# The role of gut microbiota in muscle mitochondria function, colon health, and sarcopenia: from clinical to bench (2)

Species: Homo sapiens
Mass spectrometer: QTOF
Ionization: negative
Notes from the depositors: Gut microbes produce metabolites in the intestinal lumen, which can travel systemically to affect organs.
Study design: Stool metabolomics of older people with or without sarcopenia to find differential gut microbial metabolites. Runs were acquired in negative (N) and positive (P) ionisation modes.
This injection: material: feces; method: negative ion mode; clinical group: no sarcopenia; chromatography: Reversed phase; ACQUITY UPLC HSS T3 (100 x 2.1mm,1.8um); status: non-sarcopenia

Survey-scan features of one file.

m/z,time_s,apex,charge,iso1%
96.959,25,2.8e2,-,-
605.884,25,2.4e2,-,-
327.920,27,2.7e2,-,-
463.895,29,2.4e2,-,-
628.871,31,3.1e2,-,-
197.962,33,3.4e2,-,-
103.977,40,3.7e2,-,-
230.018,41,5.6e2,-,-
246.050,41,4.1e2,-,-
305.022,41,1.0e3,-,-
202.027,41,5.6e2,-,-
118.969,41,5.2e2,-,-
213.085,41,4.8e2,-,-
478.981,41,4.6e2,-,-
254.968,42,1.2e3,-,-
402.999,42,1.2e3,-,-
436.945,42,1.0e3,-,-
500.976,42,8.8e2,-,-
598.953,42,8.0e2,-,-
132.946,42,5.9e2,-,-
396.979,42,4.1e2,-,-
630.900,42,1.1e3,-,-
338.969,42,5.3e2,-,-
981.016,42,3.9e2,-,-
390.813,43,1.2e3,-,-
526.747,44,1.2e3,-,-
406.788,44,1.2e3,-,-
241.012,44,9.4e2,-,-
472.816,44,7.6e2,-,-
336.886,44,6.0e2,-,-
646.701,44,4.9e2,-,-
782.634,44,2.8e2,-,-
234.900,44,1.3e3,-,-
115.004,44,1.2e3,-,-
270.073,44,1.1e3,-,-
133.015,44,9.9e2,-,-
684.743,44,9.7e2,-,-
350.824,44,9.5e2,-,-
548.811,44,9.3e2,-,-
760.655,44,9.3e2,-,-
